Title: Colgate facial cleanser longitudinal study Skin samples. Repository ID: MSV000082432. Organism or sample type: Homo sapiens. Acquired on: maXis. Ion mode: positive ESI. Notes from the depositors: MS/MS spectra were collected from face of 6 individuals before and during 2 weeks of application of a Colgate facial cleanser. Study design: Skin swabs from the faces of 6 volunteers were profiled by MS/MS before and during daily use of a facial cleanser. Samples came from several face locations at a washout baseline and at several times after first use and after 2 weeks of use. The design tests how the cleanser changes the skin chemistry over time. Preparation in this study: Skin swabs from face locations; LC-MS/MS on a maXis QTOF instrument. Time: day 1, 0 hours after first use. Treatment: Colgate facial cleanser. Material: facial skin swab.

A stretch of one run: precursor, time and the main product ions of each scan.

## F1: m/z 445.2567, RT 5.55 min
85.100, 27
89.059, 64
133.085, 78
151.098, 51
165.094, 26
177.110, 65
195.120, 153
305.267, 1000
306.274, 78
307.272, 35
349.293, 687
350.297, 123
366.321, 152
367.330, 26

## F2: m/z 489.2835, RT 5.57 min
89.058, 30
133.084, 45
195.123, 223
239.151, 63
349.294, 1000
350.297, 260
351.298, 36
393.318, 64
394.321, 34
407.209, 31
410.348, 73
411.342, 23
429.246, 29
430.247, 24

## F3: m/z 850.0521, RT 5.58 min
371.277, 765
372.284, 90
387.260, 61
431.946, 98
451.230, 238
451.939, 62
452.238, 81
467.204, 189
543.965, 124
563.961, 58
675.970, 123
808.003, 1000
809.027, 178
850.054, 373

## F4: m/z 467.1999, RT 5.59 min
101.064, 66
183.103, 76
184.104, 55
211.130, 62
229.151, 117
247.157, 58
273.171, 80
279.192, 68
299.187, 137
361.222, 128
387.251, 598
405.250, 106
406.258, 68
467.198, 1000

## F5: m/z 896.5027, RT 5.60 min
371.276, 1000
372.280, 136
373.285, 42
387.247, 29
451.232, 360
452.236, 68
453.233, 28
467.195, 84
468.202, 20
473.216, 59

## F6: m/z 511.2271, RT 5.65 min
177.109, 59
233.065, 55
251.077, 73
273.172, 93
317.191, 51
319.218, 50
361.219, 52
387.246, 143
401.102, 50
405.253, 167
431.276, 895
433.272, 106
451.233, 84
511.224, 1000

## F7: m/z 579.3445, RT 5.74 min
133.085, 76
177.109, 41
199.203, 34
243.231, 28
287.255, 26
481.371, 292
482.378, 70
498.397, 442
499.408, 127
500.397, 37
503.354, 588
577.390, 1000

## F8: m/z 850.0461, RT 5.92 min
238.955, 34
245.932, 41
357.953, 36
411.940, 52
451.956, 34
523.957, 34
545.341, 32
655.980, 33
675.981, 88
676.991, 32
808.001, 1000
809.000, 245
810.004, 44
850.043, 365

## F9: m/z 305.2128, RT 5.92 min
81.069, 511
85.102, 468
91.053, 417
97.098, 525
121.064, 417
141.170, 424
165.061, 468
170.124, 561
212.212, 525
212.240, 1000
213.231, 806
221.112, 273
223.194, 317
303.147, 604

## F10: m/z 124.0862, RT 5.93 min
123.044, 186
123.073, 115
124.086, 1000
124.284, 43

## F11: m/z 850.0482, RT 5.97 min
247.933, 39
299.922, 40
319.936, 39
431.944, 55
471.956, 47
543.964, 66
563.961, 47
655.983, 45
675.985, 188
676.982, 52
808.001, 1000
809.008, 220
810.007, 44
850.053, 408

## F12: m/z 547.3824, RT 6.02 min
127.080, 181
143.105, 196
177.109, 171
183.100, 178
197.130, 174
203.141, 196
271.160, 249
363.222, 178
451.361, 406
461.270, 176
468.386, 506
469.387, 247
545.425, 223
547.380, 1000

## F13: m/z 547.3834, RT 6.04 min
97.099, 130
133.103, 294
133.973, 108
177.114, 240
184.074, 128
198.107, 117
206.201, 110
233.108, 134
327.171, 114
373.235, 119
433.949, 121
468.391, 868
469.394, 249
547.381, 1000

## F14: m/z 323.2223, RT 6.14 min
99.040, 143
123.079, 196
155.145, 191
161.095, 171
163.109, 143
167.103, 191
185.150, 184
225.162, 158
233.192, 181
259.169, 133
263.242, 163
281.044, 173
305.218, 186
323.218, 1000

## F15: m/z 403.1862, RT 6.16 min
105.034, 103
163.073, 1000
164.078, 109
297.298, 25
343.150, 56

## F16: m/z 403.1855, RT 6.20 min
105.032, 160
163.074, 1000
164.077, 126
273.171, 20
281.240, 24
283.264, 22
363.212, 21

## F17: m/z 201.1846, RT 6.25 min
200.203, 499
200.234, 109
201.183, 1000

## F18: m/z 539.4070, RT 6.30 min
89.057, 196
107.077, 196
113.130, 296
133.081, 194
183.173, 1000
197.228, 385
219.136, 204
243.233, 194
309.189, 280
399.303, 339
400.319, 304
457.360, 191
459.310, 185
539.409, 581

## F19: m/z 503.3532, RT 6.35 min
95.048, 41
111.078, 38
177.100, 41
216.144, 38
245.139, 78
275.195, 45
311.162, 38
319.136, 75
365.290, 45
421.357, 122
500.394, 38
501.297, 169
501.385, 52
503.356, 1000

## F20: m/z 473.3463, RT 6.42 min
141.085, 47
178.095, 40
185.095, 49
243.081, 47
280.222, 56
307.106, 41
331.211, 41
372.215, 39
377.332, 38
394.350, 45
435.337, 54
471.336, 99
471.386, 112
473.344, 1000

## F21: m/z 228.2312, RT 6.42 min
107.081, 139
109.100, 87
151.072, 142
181.082, 145
183.139, 254
189.818, 63
191.139, 36
191.176, 131
209.150, 87
209.188, 279
211.129, 134
228.227, 1000

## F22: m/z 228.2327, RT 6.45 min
193.162, 44
228.233, 1000

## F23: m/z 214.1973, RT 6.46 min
93.067, 145
109.097, 221
114.098, 316
128.107, 601
142.123, 202
154.120, 335
168.152, 213
170.145, 118
187.109, 350
196.183, 221
210.186, 205
210.830, 125
214.198, 1000

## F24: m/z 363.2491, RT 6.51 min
164.098, 85
184.075, 117
199.148, 81
201.104, 90
223.129, 65
243.111, 115
259.241, 87
265.216, 72
283.254, 58
284.250, 72
285.244, 108
303.261, 140
343.265, 118
363.247, 1000

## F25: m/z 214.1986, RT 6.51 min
81.069, 556
93.069, 685
97.068, 1000
109.098, 694
114.095, 528
151.141, 380
156.881, 287
163.147, 491
180.182, 629
184.174, 704

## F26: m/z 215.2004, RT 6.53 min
81.064, 29
117.090, 139
137.134, 57
159.137, 62
173.116, 127
179.181, 93
215.198, 1000

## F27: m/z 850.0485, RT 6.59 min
325.275, 134
369.292, 124
405.223, 51
449.253, 136
467.304, 49
471.236, 150
584.962, 53
655.965, 60
675.983, 138
751.530, 107
752.528, 81
808.004, 1000
809.007, 170
850.053, 403

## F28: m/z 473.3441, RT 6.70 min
89.058, 25
117.090, 10
133.086, 28
163.115, 8
177.110, 13
195.122, 118
196.125, 9
197.127, 11
329.310, 8
391.341, 337
392.347, 90
393.353, 19
471.237, 128
473.345, 1000

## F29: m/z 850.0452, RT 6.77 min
243.175, 61
339.283, 75
413.326, 160
431.949, 74
515.274, 81
523.954, 60
543.961, 98
563.958, 78
655.969, 97
675.979, 158
808.000, 1000
809.015, 169
810.000, 69
850.049, 459

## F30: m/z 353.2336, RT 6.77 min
85.100, 119
99.044, 28
99.116, 37
113.135, 39
127.143, 29
141.161, 65
211.242, 46
256.238, 44
295.290, 30
307.261, 27
311.192, 30
331.281, 27
334.204, 26
351.249, 1000

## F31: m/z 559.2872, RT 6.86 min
133.080, 14
177.115, 13
229.142, 8
239.087, 9
265.109, 11
283.175, 40
285.281, 23
439.337, 55
440.344, 13
479.393, 198
480.398, 83
481.403, 21
556.407, 9
559.289, 1000

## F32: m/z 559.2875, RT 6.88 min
89.057, 17
133.085, 32
177.111, 24
221.133, 10
239.152, 10
283.172, 24
285.271, 15
329.302, 15
439.338, 34
440.347, 16
479.393, 397
480.394, 122
481.397, 19
559.287, 1000

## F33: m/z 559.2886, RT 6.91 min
89.059, 34
133.085, 91
177.111, 53
283.174, 98
284.176, 18
285.279, 24
329.315, 15
391.342, 16
439.340, 68
455.335, 14
479.393, 553
480.396, 173
481.396, 34
559.288, 1000

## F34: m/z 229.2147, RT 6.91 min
83.088, 53
85.067, 58
85.100, 54
101.062, 83
103.072, 101
111.080, 48
135.114, 26
143.104, 94
148.084, 91
195.180, 57
229.213, 1000

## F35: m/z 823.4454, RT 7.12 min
236.216, 32
441.221, 27
479.249, 28
479.326, 26
485.247, 46
487.257, 37
703.511, 93
704.499, 44
722.506, 32
743.541, 86
744.565, 27
789.471, 26
821.552, 40
823.443, 1000

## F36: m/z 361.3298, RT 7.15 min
89.052, 194
133.084, 250
150.142, 189
151.098, 674
211.235, 132
225.042, 128
251.236, 139
253.250, 137
279.188, 148
299.293, 185
343.384, 139
345.297, 123
359.251, 130
361.325, 1000

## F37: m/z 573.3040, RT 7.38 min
133.085, 15
177.110, 10
283.177, 44
299.294, 14
361.261, 10
405.288, 11
453.349, 33
454.357, 10
493.341, 18
493.406, 123
494.415, 48
495.401, 11
529.282, 11
573.303, 1000

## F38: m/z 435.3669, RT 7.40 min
89.056, 303
117.089, 45
125.066, 40
125.134, 40
127.145, 93
132.097, 37
133.084, 254
177.111, 185
195.119, 50
197.225, 91
239.148, 586
285.280, 106
286.288, 45
435.372, 1000

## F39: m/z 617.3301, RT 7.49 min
177.118, 19
211.239, 11
239.150, 16
327.201, 31
343.319, 13
497.380, 51
498.385, 16
513.376, 12
537.371, 16
537.436, 209
538.438, 71
539.442, 16
615.449, 16
617.330, 1000

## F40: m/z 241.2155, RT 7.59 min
95.084, 70
109.103, 135
111.115, 59
113.092, 51
123.126, 65
139.112, 116
139.144, 61
183.110, 61
185.144, 60
191.179, 482
195.171, 53
209.187, 280
210.192, 92
241.213, 1000

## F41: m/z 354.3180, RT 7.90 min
97.100, 160
123.115, 208
130.156, 192
132.096, 166
143.115, 195
173.135, 248
181.198, 160
195.096, 156
203.170, 176
313.292, 192
314.297, 169
315.282, 147
331.299, 260
354.318, 1000

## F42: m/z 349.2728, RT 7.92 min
95.079, 95
141.083, 109
175.148, 106
184.146, 129
189.163, 82
227.199, 106
273.262, 171
285.105, 130
291.151, 93
293.133, 90
309.275, 165
331.181, 85
347.187, 85
349.268, 1000

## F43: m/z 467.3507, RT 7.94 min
111.112, 590
163.114, 255
175.146, 359
177.091, 287
177.163, 335
201.117, 259
207.170, 251
215.177, 267
235.163, 585
247.162, 251
249.185, 291
269.227, 383
270.219, 267
467.347, 1000

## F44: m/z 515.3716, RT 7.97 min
153.086, 282
159.114, 331
164.083, 265
175.164, 351
183.108, 306
239.124, 249
240.237, 249
244.165, 265
363.172, 269
395.320, 428
415.284, 375
475.189, 261
513.353, 265
515.365, 1000

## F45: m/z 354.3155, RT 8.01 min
95.014, 482
109.106, 273
131.085, 163
177.154, 206
181.111, 266
198.236, 273
234.224, 142
307.267, 206
321.289, 188
329.300, 188
331.307, 759
332.300, 617
336.320, 209
354.320, 1000

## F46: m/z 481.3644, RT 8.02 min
95.089, 166
97.107, 187
107.087, 205
117.086, 175
223.132, 287
231.188, 198
313.308, 173
317.171, 155
407.305, 212
463.400, 378
464.403, 292
479.260, 358
479.363, 763
481.366, 1000

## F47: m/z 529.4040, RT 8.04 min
187.147, 156
189.165, 235
195.102, 181
203.176, 165
221.134, 109
229.197, 134
263.204, 153
264.251, 107
391.332, 184
392.355, 129
513.402, 112
527.374, 134
527.409, 115
529.399, 1000

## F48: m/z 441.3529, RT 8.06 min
109.107, 35
123.073, 47
135.115, 49
141.092, 35
169.125, 51
170.122, 35
181.079, 36
201.156, 38
231.223, 52
235.169, 38
235.239, 51
423.337, 37
439.313, 38
441.359, 1000

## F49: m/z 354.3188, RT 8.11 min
93.038, 152
131.091, 167
163.146, 179
193.124, 191
210.190, 162
230.138, 265
257.229, 179
279.195, 194
296.179, 169
307.263, 370
313.295, 206
324.323, 429
331.301, 1000
349.311, 191

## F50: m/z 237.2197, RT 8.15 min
107.081, 110
141.123, 117
163.145, 97
177.169, 67
181.018, 95
181.121, 117
191.142, 106
219.213, 281
237.217, 1000

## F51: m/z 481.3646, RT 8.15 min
119.090, 165
135.115, 140
206.166, 183
215.129, 163
239.148, 132
241.106, 168
253.209, 211
277.216, 186
425.185, 145
443.346, 132
465.352, 229
479.331, 272
479.362, 237
481.360, 1000

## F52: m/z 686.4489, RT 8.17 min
117.090, 35
133.085, 58
175.131, 51
177.119, 20
178.115, 29
221.140, 63
291.212, 21
333.183, 35
486.343, 31
529.334, 24
683.496, 40
683.970, 68
684.470, 88
686.451, 1000

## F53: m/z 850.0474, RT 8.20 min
139.076, 97
248.913, 92
299.945, 86
317.941, 110
328.978, 85
338.097, 75
455.279, 76
563.971, 190
675.974, 165
808.004, 1000
809.010, 257
809.995, 88
817.619, 88
850.045, 297

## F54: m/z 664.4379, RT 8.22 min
133.087, 119
139.075, 106
159.113, 151
188.092, 104
225.111, 111
265.142, 112
289.157, 122
524.267, 129
547.384, 119
595.316, 107
661.462, 201
662.475, 114
662.514, 159
664.438, 1000

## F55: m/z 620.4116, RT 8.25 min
136.118, 45
168.107, 45
177.112, 51
221.145, 52
254.146, 50
275.273, 64
289.216, 55
307.150, 52
364.210, 43
421.245, 81
617.437, 110
617.938, 87
618.430, 167
620.412, 1000

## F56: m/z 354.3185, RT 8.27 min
111.114, 423
113.095, 282
163.153, 277
178.169, 250
249.143, 336
253.138, 273
294.288, 309
311.289, 400
312.300, 327
313.293, 364
327.287, 345
328.297, 304
331.295, 677
354.317, 1000

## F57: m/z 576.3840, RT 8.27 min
89.057, 67
133.088, 114
155.100, 55
177.111, 198
221.138, 87
333.186, 72
341.341, 48
421.236, 50
514.415, 52
565.395, 59
565.894, 91
573.917, 105
574.417, 115
576.388, 1000

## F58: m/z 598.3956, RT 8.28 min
89.057, 118
117.090, 194
133.086, 250
147.118, 137
171.112, 142
177.110, 243
233.072, 118
358.782, 136
500.363, 115
579.447, 156
582.494, 132
596.421, 125
596.496, 115
598.401, 1000

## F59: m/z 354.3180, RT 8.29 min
85.046, 247
121.102, 251
127.108, 302
131.088, 386
171.141, 285
261.236, 230
294.291, 247
301.258, 241
302.239, 217
306.289, 220
327.287, 522
331.302, 722
352.209, 217
354.314, 1000

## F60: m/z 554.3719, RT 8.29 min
89.057, 220
133.084, 275
137.067, 116
155.094, 91
188.100, 108
217.106, 105
237.136, 148
543.875, 151
551.392, 177
551.426, 127
551.622, 106
552.370, 116
552.416, 106
554.373, 1000

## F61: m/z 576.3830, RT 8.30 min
89.059, 55
178.116, 65
232.132, 70
281.146, 53
317.135, 63
319.192, 67
380.279, 51
484.315, 57
507.272, 81
569.310, 83
573.369, 74
574.291, 60
574.412, 125
576.382, 1000

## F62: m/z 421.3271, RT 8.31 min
87.041, 113
127.069, 24
149.058, 103
149.124, 31
179.183, 32
201.158, 57
235.201, 30
255.240, 82
321.143, 49
419.177, 53
419.229, 26
419.310, 22
419.363, 44
421.331, 1000

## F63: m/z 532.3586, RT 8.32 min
85.103, 144
89.062, 209
129.127, 126
133.084, 487
151.099, 132
155.178, 110
177.112, 231
247.150, 136
377.213, 127
398.253, 144
405.317, 115
503.304, 126
529.392, 216
532.360, 1000

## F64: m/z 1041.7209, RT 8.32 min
134.089, 14
265.165, 10
307.220, 17
309.286, 10
415.283, 11
573.420, 11
578.405, 13
771.410, 11
879.584, 12
1007.721, 11
1037.779, 24
1038.789, 19
1039.755, 11
1041.727, 1000

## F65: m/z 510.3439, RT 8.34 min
95.056, 528
115.113, 632
171.135, 585
178.115, 1000
179.109, 594
193.115, 604
242.282, 642
380.281, 528
457.316, 547
472.335, 604
495.405, 538
507.361, 858
508.303, 755
510.346, 830

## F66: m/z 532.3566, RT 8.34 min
89.058, 577
133.080, 194
213.161, 222
219.114, 275
233.154, 210
279.148, 219
279.235, 182
307.212, 228
310.268, 188
323.126, 216
421.236, 293
432.376, 191
441.318, 244
532.352, 1000

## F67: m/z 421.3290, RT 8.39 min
89.062, 76
149.135, 90
175.145, 172
205.125, 90
217.139, 68
254.067, 67
267.163, 119
271.236, 67
283.178, 81
313.254, 94
321.257, 90
339.279, 74
419.235, 112
421.332, 1000

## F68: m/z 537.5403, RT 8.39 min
86.061, 58
135.116, 56
203.142, 65
254.263, 76
266.253, 130
281.294, 143
282.278, 1000
283.283, 122
285.261, 102
299.315, 74
314.267, 108
520.478, 179
535.398, 122
537.535, 744

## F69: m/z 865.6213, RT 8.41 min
117.091, 19
195.101, 18
469.299, 48
470.306, 17
471.290, 34
472.301, 15
475.332, 24
477.349, 71
478.357, 37
491.369, 14
594.266, 16
861.666, 26
863.566, 16
865.619, 1000

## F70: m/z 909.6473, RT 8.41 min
113.128, 22
155.085, 33
397.264, 22
441.218, 24
469.285, 42
489.354, 21
517.382, 26
517.407, 23
518.389, 21
521.351, 25
613.420, 21
906.711, 24
907.690, 23
909.649, 1000

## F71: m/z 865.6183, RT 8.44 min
184.080, 20
223.140, 30
246.138, 18
257.185, 20
331.201, 20
469.301, 26
471.294, 22
475.344, 19
476.415, 19
477.357, 56
478.356, 23
605.469, 36
862.615, 25
865.620, 1000

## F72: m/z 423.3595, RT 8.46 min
95.083, 378
141.091, 272
165.132, 343
201.174, 226
205.157, 247
217.190, 261
219.173, 420
220.184, 230
251.229, 233
285.224, 314
285.252, 293
327.267, 1000
421.329, 233
423.356, 795

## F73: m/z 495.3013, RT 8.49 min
95.039, 100
123.044, 66
166.096, 83
175.104, 66
189.114, 69
197.210, 77
198.113, 67
254.020, 74
327.292, 77
356.257, 73
369.352, 66
413.357, 79
493.217, 107
495.302, 1000

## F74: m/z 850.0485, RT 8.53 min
118.103, 65
184.067, 63
185.953, 58
301.090, 67
320.737, 74
367.372, 59
633.448, 63
675.973, 91
789.684, 82
808.001, 1000
808.996, 141
847.545, 86
847.605, 86
850.047, 352

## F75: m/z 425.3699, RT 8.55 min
91.038, 228
105.073, 248
109.100, 593
125.020, 342
167.154, 235
191.185, 384
193.154, 205
217.205, 270
265.248, 254
283.257, 222
311.280, 280
324.332, 427
407.353, 1000
408.352, 270

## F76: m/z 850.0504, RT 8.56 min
175.994, 52
185.111, 51
187.055, 51
229.171, 51
233.176, 91
236.961, 59
248.916, 83
257.940, 53
533.377, 97
675.986, 141
808.001, 1000
809.012, 143
848.545, 76
850.041, 260

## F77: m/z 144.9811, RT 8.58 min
103.956, 176
104.047, 35
121.965, 566
131.970, 124
144.980, 1000

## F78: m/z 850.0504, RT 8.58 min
137.098, 61
228.932, 73
246.918, 69
299.921, 82
480.984, 68
543.961, 99
564.956, 74
656.013, 58
675.989, 99
808.001, 1000
808.997, 100
810.004, 60
847.601, 74
850.045, 341

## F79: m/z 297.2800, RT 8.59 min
97.099, 215
98.985, 222
111.106, 245
123.114, 260
125.130, 230
167.144, 314
179.062, 238
191.170, 226
233.221, 341
234.234, 379
247.246, 218
251.240, 230
265.251, 295
297.282, 1000

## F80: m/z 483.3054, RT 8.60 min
111.116, 54
183.138, 71
196.133, 45
207.141, 76
224.121, 51
239.101, 45
250.168, 45
261.223, 52
281.260, 52
291.223, 55
337.132, 60
466.404, 45
481.375, 128
483.304, 1000

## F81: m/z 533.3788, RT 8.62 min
116.071, 47
117.090, 39
205.084, 35
249.192, 40
263.232, 84
277.173, 58
296.258, 86
298.275, 79
322.088, 37
329.203, 36
407.318, 41
516.487, 48
531.369, 126
533.381, 1000

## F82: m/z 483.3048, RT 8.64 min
87.044, 127
96.050, 110
99.080, 104
109.093, 141
187.145, 114
205.195, 112
213.143, 112
223.205, 122
265.098, 106
313.165, 141
343.156, 100
418.339, 108
481.361, 106
483.310, 1000

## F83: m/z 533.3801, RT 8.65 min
128.080, 73
135.077, 103
235.131, 79
245.219, 71
249.157, 81
258.227, 89
278.238, 132
280.253, 146
282.283, 153
298.277, 352
378.310, 78
487.327, 86
531.374, 318
533.379, 1000

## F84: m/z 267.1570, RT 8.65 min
142.892, 127
164.111, 299
203.147, 215
208.104, 299
209.120, 151
227.138, 207
248.142, 183
249.183, 247
267.156, 1000

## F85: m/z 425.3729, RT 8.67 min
99.082, 180
123.041, 173
200.013, 201
211.102, 171
226.214, 893
235.212, 154
237.048, 194
244.231, 269
253.139, 150
324.325, 152
407.372, 208
423.211, 152
423.368, 150
425.378, 1000

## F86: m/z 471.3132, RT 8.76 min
161.085, 678
163.107, 563
174.105, 609
186.181, 770
215.091, 931
215.107, 804
225.183, 563
257.255, 747
265.099, 667
298.269, 931
319.194, 712
375.264, 828
468.388, 1000
469.412, 678

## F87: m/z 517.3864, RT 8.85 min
97.064, 120
105.071, 140
125.125, 100
141.093, 108
175.118, 102
195.141, 143
211.127, 91
233.115, 706
234.203, 82
236.136, 160
279.234, 88
361.231, 82
515.351, 133
517.379, 1000

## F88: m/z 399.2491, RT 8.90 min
95.086, 267
99.048, 267
173.106, 283
189.148, 364
199.070, 352
211.202, 636
265.107, 243
299.161, 927
301.156, 231
321.131, 324
341.186, 255
349.342, 425
381.362, 401
399.246, 1000

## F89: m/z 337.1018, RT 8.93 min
97.067, 117
111.110, 131
123.113, 123
139.146, 117
147.114, 121
165.131, 121
185.154, 177
235.171, 109
318.244, 125
319.189, 151
319.291, 125
321.320, 280
335.185, 163
337.105, 1000

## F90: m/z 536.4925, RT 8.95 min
88.046, 219
117.087, 235
167.074, 225
173.129, 257
175.134, 283
275.185, 251
280.268, 354
298.272, 505
365.168, 582
369.350, 215
477.284, 260
479.166, 238
521.429, 225
536.498, 1000

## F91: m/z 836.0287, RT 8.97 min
115.108, 213
117.090, 235
173.148, 279
231.197, 332
244.056, 210
254.962, 179
283.266, 304
299.916, 185
379.362, 254
407.278, 182
675.975, 194
808.011, 781
821.664, 194
836.029, 1000
